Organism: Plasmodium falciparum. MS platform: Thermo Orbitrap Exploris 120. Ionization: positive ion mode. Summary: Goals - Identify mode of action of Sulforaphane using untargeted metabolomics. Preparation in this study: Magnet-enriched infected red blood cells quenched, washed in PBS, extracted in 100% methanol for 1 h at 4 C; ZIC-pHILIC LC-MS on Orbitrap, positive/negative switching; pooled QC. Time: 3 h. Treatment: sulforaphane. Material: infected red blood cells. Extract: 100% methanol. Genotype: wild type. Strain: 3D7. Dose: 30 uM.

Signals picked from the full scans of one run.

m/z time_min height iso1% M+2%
680.481 2.46 4.1e6 56 12
832.585 2.46 3.7e6 57 -
782.569 2.49 8.8e7 48 -
808.585 2.49 5.8e7 49 -
756.554 2.49 4.5e7 45 -
780.554 2.49 3.7e7 52 -
806.570 2.49 2.4e7 51 -
730.539 2.49 1.2e7 49 -
834.601 2.49 8.2e6 51 -
738.507 2.49 6.1e6 45 -
714.507 2.49 5.8e6 46 -
794.569 2.49 5.0e6 51 -
754.539 2.49 4.9e6 47 -
728.523 2.49 3.5e6 40 -
663.454 2.49 2.8e6 - -
89.843 2.49 2.7e6 - -
758.570 2.51 1.8e8 - -
784.585 2.51 7.4e7 47 -
766.538 2.51 8.2e6 - -
704.523 2.51 4.1e6 44 -
86.953 2.51 4.0e6 - -
796.585 2.51 3.4e6 51 -
87.177 2.51 3.3e6 - -
764.523 2.51 3.1e6 - -
773.589 2.52 4.7e6 - -
680.630 2.54 2.7e6 - -
706.539 2.55 1.9e7 - -
759.573 2.57 8.7e7 - -
732.554 2.57 7.6e7 46 -
84.286 2.57 8.3e6 - -
740.523 2.57 8.2e6 - -
645.308 2.57 4.2e6 - -
767.542 2.57 4.1e6 - -
84.398 2.57 4.0e6 - -
81.396 2.57 3.6e6 - -
772.585 2.58 9.3e6 - -
770.570 2.58 4.8e6 - -
641.006 2.58 3.5e6 - -
662.818 2.58 3.5e6 - -
645.510 2.58 2.9e6 - -
707.542 2.60 8.1e6 - -
680.874 2.60 2.9e6 - -
652.413 2.60 2.7e6 - -
661.196 2.60 2.5e6 - -
670.867 2.61 4.0e6 - -
667.221 2.61 3.3e6 - -
654.314 2.61 2.9e6 - -
665.976 2.61 2.9e6 - -
651.189 2.61 2.5e6 - -
680.986 2.61 2.5e6 - -
84.510 2.63 2.5e7 - -
658.616 2.63 3.7e6 - -
640.905 2.63 2.9e6 - -
649.711 2.64 4.8e6 - -
636.402 2.64 4.1e6 - -
662.918 2.64 3.3e6 - -
690.435 2.64 2.9e6 - -
656.192 2.64 2.8e6 92 -
646.520 2.64 2.5e6 - -
690.546 2.64 2.5e6 - -
649.611 2.66 4.2e6 - -
656.304 2.66 3.3e6 - -
675.871 2.66 3.3e6 - -
656.416 2.66 3.2e6 - -
663.219 2.66 3.0e6 - -
627.798 2.66 2.9e6 - -
645.208 2.66 2.9e6 60 -
628.307 2.66 2.7e6 - -
646.409 2.66 2.5e6 - -
811.604 2.67 1.0e7 - -
680.429 2.67 3.8e6 83 -
760.629 2.67 3.5e6 - -
675.760 2.67 3.5e6 - -
671.624 2.67 3.3e6 - -
676.227 2.67 3.0e6 - -
675.983 2.67 2.8e6 - -
666.199 2.67 2.6e6 - -
632.101 2.67 2.5e6 - -
84.510 2.69 2.7e7 - -
741.526 2.69 4.0e6 - -
640.806 2.69 3.3e6 - -
666.310 2.69 2.4e6 - -
649.811 2.70 5.0e6 - -
636.503 2.70 3.8e6 - -
658.616 2.70 3.6e6 - -
632.401 2.70 2.5e6 - -
685.032 2.70 2.5e6 - -
84.622 2.72 1.3e7 - -
632.200 2.72 4.3e6 - -
658.516 2.72 3.6e6 - -
730.574 2.72 3.5e6 - -
663.119 2.72 2.9e6 - -
658.416 2.72 2.9e6 - -
654.214 2.73 3.5e6 - -
648.410 2.73 3.1e6 - -
685.233 2.73 2.9e6 - -
658.717 2.73 2.7e6 - -
693.838 2.73 2.7e6 - -
680.730 2.73 2.5e6 - -
667.422 2.75 3.5e6 - -
654.113 2.75 3.3e6 - -
671.824 2.75 3.1e6 - -
700.554 2.75 2.7e6 - -
836.616 2.76 7.3e6 54 -
671.523 2.76 2.8e6 - -
662.718 2.76 2.7e6 - -
810.601 2.78 2.0e7 - -
632.000 2.78 2.6e6 - -
702.543 2.78 2.5e6 - -
202.078 2.80 7.1e6 18 -
663.019 2.80 4.0e6 - -
645.409 2.80 3.3e6 - -
684.731 2.80 2.7e6 - -
84.510 2.83 3.2e7 - -
700.441 2.83 2.8e6 - -
786.601 2.84 1.1e8 - -
746.570 2.84 3.8e7 - -
84.622 2.84 1.4e7 - -
87.401 2.84 5.1e6 - -
87.625 2.84 4.6e6 - -
667.322 2.84 3.9e6 23 -
676.428 2.84 2.7e6 - -
675.543 2.84 2.6e6 - -
701.560 2.84 2.5e6 - -
661.085 2.84 2.5e6 - -
720.555 2.87 1.0e7 - -
654.013 2.87 3.3e6 - -
676.127 2.87 2.9e6 - -
658.315 2.87 2.7e6 - -
760.548 2.90 4.8e6 - -
649.510 2.90 2.9e6 88 -
695.549 2.92 3.0e6 - -
675.648 2.92 2.5e6 - -
84.622 2.96 1.4e7 - -
685.544 2.96 3.0e6 - -
87.625 3.01 5.2e6 - -
721.558 3.01 4.8e6 - -
760.585 3.02 6.7e8 46 -
84.510 3.02 3.1e7 - -
84.733 3.02 3.6e6 - -
760.621 3.05 2.7e6 - -
87.625 3.10 5.6e6 - -
760.630 3.16 4.4e6 42 -
705.582 3.17 2.5e6 - -
207.159 3.22 2.6e7 11 -
224.186 3.22 8.8e6 11 -
228.196 3.22 3.4e6 20 -
400.342 3.22 2.5e6 25 -
703.575 3.23 2.9e7 45 -
87.625 3.23 6.4e6 - -
81.619 3.23 6.3e6 - -
226.180 3.28 2.7e6 - -
84.510 3.32 2.7e7 - -
340.260 3.35 2.8e7 38 -
679.512 3.37 8.7e7 39 8
470.370 3.37 1.3e7 27 -
75.502 3.37 4.2e6 - -
453.344 3.39 2.5e8 26 4
599.402 3.39 2.9e7 34 7
636.335 3.39 7.0e6 25 -
372.249 3.39 4.8e6 - -
696.538 3.39 3.6e6 33 -
413.289 3.39 3.3e6 57 -
300.201 3.39 3.2e6 - -
690.507 3.39 2.7e6 - -
373.233 3.40 2.9e8 20 2
462.349 3.40 1.5e7 44 -
530.282 3.40 1.2e7 22 -
476.250 3.40 8.3e6 24 -
239.149 3.40 6.0e6 - -
361.140 3.40 4.4e6 - -
355.223 3.40 3.4e6 22 -
178.035 3.42 8.3e6 - -
227.175 3.43 4.6e7 12 -
716.523 3.43 1.1e7 - -
349.265 3.43 8.0e6 43 -
697.522 3.43 7.7e6 37 9
87.625 3.55 7.3e6 - -
84.510 3.57 3.1e7 - -
84.622 3.57 1.4e7 - -
744.589 3.57 5.0e6 - -
776.607 3.57 4.6e6 - -
743.542 3.57 4.5e6 - -
369.352 3.57 3.4e6 - -
212.095 3.61 2.2e7 - -
87.625 3.61 7.2e6 - -
171.113 3.61 2.4e6 - -
81.619 3.66 6.4e6 - -
734.570 3.67 1.3e8 45 11
762.593 3.67 8.9e7 - -
787.604 3.67 5.1e7 - -
718.539 3.67 3.8e7 45 -
774.601 3.67 3.6e7 48 -
84.510 3.67 3.1e7 - -
744.554 3.67 1.9e7 44 -
747.573 3.67 1.8e7 - -
84.622 3.67 1.4e7 - -
748.587 3.67 1.0e7 49 -
768.554 3.67 8.9e6 44 -
87.625 3.67 8.1e6 - -
